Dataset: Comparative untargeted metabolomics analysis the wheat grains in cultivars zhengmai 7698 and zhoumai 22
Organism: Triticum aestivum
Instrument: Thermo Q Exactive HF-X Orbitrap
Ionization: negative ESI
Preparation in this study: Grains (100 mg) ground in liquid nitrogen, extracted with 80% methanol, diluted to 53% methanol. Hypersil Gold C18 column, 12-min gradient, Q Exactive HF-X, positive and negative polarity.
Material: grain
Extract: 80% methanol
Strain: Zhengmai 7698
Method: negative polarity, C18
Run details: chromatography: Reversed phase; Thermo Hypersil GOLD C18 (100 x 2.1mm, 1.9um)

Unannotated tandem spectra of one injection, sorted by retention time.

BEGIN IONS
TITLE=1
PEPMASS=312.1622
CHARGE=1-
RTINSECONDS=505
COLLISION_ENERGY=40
91.0213 20
138.9270 9
146.9616 18
159.0486 11
159.0632 10
174.9571 34
176.9612 32
183.0131 14
184.0164 22
185.0097 100
210.1638 10
233.0706 10
251.2402 27
252.9924 27
264.9901 13
272.9966 10
292.9839 14
295.2316 27
301.0016 44
END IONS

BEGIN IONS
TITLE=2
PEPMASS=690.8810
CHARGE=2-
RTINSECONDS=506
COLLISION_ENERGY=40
152.9946 35
221.6448 73
221.6654 74
226.6345 34
245.6470 38
251.0786 35
300.9996 100
304.8733 33
359.9224 37
662.4354 41
718.8246 39
788.7153 35
828.9435 37
958.8770 44
959.9130 39
1143.4745 39
END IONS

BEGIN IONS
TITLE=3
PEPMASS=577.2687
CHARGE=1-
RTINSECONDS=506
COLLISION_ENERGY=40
78.9847 6
80.9641 31
94.9804 12
146.9621 30
164.9870 8
174.9556 62
225.0107 9
300.9845 47
304.9137 54
430.5055 6
437.3483 6
577.2687 100
END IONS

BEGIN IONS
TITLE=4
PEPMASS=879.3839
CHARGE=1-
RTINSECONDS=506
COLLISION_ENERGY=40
159.0475 9
216.2507 100
272.0251 11
300.9823 18
582.9255 10
END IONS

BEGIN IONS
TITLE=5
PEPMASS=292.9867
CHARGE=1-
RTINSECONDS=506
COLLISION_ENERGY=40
89.0232 74
92.9957 5
96.9589 100
157.0114 44
191.9519 5
216.9932 6
242.9883 7
252.9917 10
273.0001 9
292.9897 18
END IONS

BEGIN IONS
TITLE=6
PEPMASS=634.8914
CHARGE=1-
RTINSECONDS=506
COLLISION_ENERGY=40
133.0039 13
188.0592 15
301.0019 100
440.9966 15
END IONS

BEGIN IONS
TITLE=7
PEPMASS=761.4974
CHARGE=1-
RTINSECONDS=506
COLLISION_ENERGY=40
55.0863 20
58.9671 25
61.9154 21
133.8276 24
229.0905 22
300.9681 70
301.0118 100
304.6739 22
381.3759 24
409.9508 26
426.0970 24
548.1467 25
691.1445 27
710.4486 24
710.5778 48
END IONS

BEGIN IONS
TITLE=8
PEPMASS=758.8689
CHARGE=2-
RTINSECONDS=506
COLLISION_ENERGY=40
152.9951 27
160.0156 27
221.6440 49
221.6651 55
222.9286 23
224.8331 32
300.9869 100
301.0373 27
1168.6666 29
1323.2175 29
END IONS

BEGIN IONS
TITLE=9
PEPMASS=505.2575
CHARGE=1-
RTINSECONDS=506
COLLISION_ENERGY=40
78.9585 6
152.9951 16
164.9266 8
174.9567 5
232.9176 4
277.2172 100
300.9898 7
505.2572 53
END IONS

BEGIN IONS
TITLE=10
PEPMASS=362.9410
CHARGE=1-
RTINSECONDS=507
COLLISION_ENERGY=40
102.9879 5
114.9877 20
126.9194 3
130.9826 54
158.9778 100
171.1031 6
226.9656 44
277.2202 13
295.2273 32
300.9734 7
302.9892 6
317.2113 4
322.9952 3
343.0053 3
349.0730 4
END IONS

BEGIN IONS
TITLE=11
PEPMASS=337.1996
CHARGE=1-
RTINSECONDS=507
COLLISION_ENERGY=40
57.0338 4
59.0126 30
71.0130 6
96.9598 5
132.9793 6
197.1901 18
228.9903 4
268.9873 3
269.2123 100
297.0013 4
300.9870 19
316.9902 5
337.2003 59
END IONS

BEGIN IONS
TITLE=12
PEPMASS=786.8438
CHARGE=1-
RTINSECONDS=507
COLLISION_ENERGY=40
286.9325 13
300.9957 100
431.8787 15
710.2213 34
END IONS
